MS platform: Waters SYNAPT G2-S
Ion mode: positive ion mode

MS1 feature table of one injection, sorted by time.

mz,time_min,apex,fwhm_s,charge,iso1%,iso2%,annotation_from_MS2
946.712,13.36,8.3e2,39,-,-,-,
733.554,13.36,6.2e2,71,-,-,-,
761.571,13.36,5.8e2,28,-,-,-,
703.559,13.36,5.3e2,12,-,-,-,
636.552,13.42,5.2e3,108,1,55,14,
112.087,13.42,4.6e3,66,-,-,-,
111.091,13.42,4.0e3,87,-,-,-,
153.113,13.42,4.0e3,85,-,-,-,
97.969,13.42,3.4e3,25,-,-,-,
110.071,13.42,3.1e3,77,-,-,-,
136.087,13.42,2.5e3,68,-,-,-,
149.082,13.42,2.3e3,72,-,-,-,
163.097,13.42,2.2e3,73,-,-,-,
122.071,13.42,2.1e3,77,-,-,-,
141.958,13.42,2.1e3,10,-,-,-,
178.108,13.42,1.7e3,58,-,-,-,
177.113,13.42,1.7e3,75,-,-,-,
796.610,13.42,1.6e3,23,-,-,-,
179.128,13.42,1.6e3,52,-,-,-,
96.961,13.42,1.6e3,12,-,-,-,
137.082,13.42,1.5e3,62,-,-,-,
190.108,13.42,1.5e3,56,-,-,-,
134.071,13.42,1.5e3,43,-,-,-,
109.076,13.42,1.4e3,70,-,-,-,
113.963,13.42,1.4e3,33,-,-,-,
194.139,13.42,1.3e3,74,-,-,-,
148.086,13.42,1.2e3,64,-,-,-,
202.107,13.42,1.2e3,14,-,-,-,
140.118,13.42,1.2e3,33,-,-,-,
152.118,13.42,1.1e3,68,-,-,-,
217.119,13.42,1.1e3,14,-,-,-,
114.102,13.42,1.1e3,52,-,-,-,
139.097,13.42,1.0e3,66,-,-,-,
191.128,13.42,9.6e2,75,-,-,-,
453.783,13.42,9.2e2,44,-,-,-,
958.674,13.42,8.8e2,87,-,-,-,
188.092,13.42,8.1e2,54,-,-,-,
162.102,13.42,8.1e2,74,-,-,-,
97.076,13.42,8.0e2,79,-,-,-,
189.112,13.42,8.0e2,39,-,-,-,
70.065,13.42,7.9e2,48,-,-,-,
610.179,13.42,7.6e2,60,-,-,-,
341.299,13.42,7.5e2,50,-,-,-,
971.659,13.42,7.4e2,31,-,-,-,
125.082,13.42,7.3e2,73,-,-,-,
125.107,13.42,7.1e2,70,-,-,-,
135.066,13.42,7.0e2,79,-,-,-,
140.082,13.42,6.9e2,41,-,-,-,
173.082,13.42,6.5e2,21,-,-,-,
327.228,13.42,6.3e2,12,-,-,-,
181.108,13.42,6.0e2,44,-,-,-,
107.060,13.42,6.0e2,41,-,-,-,
208.154,13.42,5.8e2,27,-,-,-,
979.654,13.42,5.7e2,12,-,-,-,
673.446,13.42,5.6e2,39,-,-,-,
154.133,13.42,5.3e2,29,-,-,-,
279.092,13.46,4.1e3,254,-,-,-,C18H16OP+
717.510,13.46,1.2e3,21,-,-,-,
954.645,13.46,1.1e3,50,-,-,-,
929.651,13.46,6.4e2,18,-,-,-,
718.542,13.46,6.1e2,29,-,-,-,
228.268,13.46,6.0e2,77,-,-,-,
941.668,13.49,1.5e3,39,-,-,-,
673.495,13.49,1.4e3,41,-,-,-,
911.644,13.49,9.1e2,41,-,-,-,
721.573,13.49,8.6e2,58,-,-,-,
523.469,13.49,8.6e2,89,-,-,-,
759.540,13.49,8.2e2,35,-,-,-,
927.704,13.49,8.1e2,20,-,-,-,
256.262,13.49,7.6e2,18,-,-,-,
898.678,13.49,6.8e2,22,-,-,-,
579.528,13.49,6.6e2,18,-,-,-,
635.483,13.49,6.5e2,54,-,-,-,
790.558,13.49,5.8e2,52,-,-,-,
939.687,13.52,1.1e3,21,-,-,-,
706.576,13.52,6.8e2,91,-,-,-,
949.694,13.52,6.2e2,31,-,-,-,
326.213,13.52,5.7e2,31,-,-,-,
757.526,13.52,5.4e2,52,-,-,-,
192.123,13.56,1.7e3,73,-,-,-,
915.678,13.56,1.3e3,44,-,-,-,
944.717,13.56,9.9e2,31,-,-,-,
937.678,13.56,8.3e2,16,-,-,-,
797.620,13.56,7.6e2,39,-,-,-,
931.657,13.56,7.6e2,37,-,-,-,
738.617,13.56,7.5e2,58,-,-,-,
594.514,13.56,6.0e2,87,-,-,-,
741.558,13.56,5.5e2,50,-,-,-,
550.625,13.59,4.9e3,24,1,41,10,
669.542,13.59,1.0e3,66,-,-,-,
717.490,13.59,1.0e3,37,-,-,-,
708.558,13.59,8.1e2,16,-,-,-,
736.563,13.59,7.4e2,27,-,-,-,
885.709,13.59,7.2e2,98,-,-,-,
218.138,13.59,6.7e2,49,-,-,-,
282.277,13.59,6.2e2,27,-,-,-,
220.155,13.59,5.7e2,27,-,-,-,
457.272,13.59,5.6e2,21,-,-,-,
195.121,13.59,5.3e2,16,-,-,-,
151.097,13.65,3.4e3,81,-,-,-,
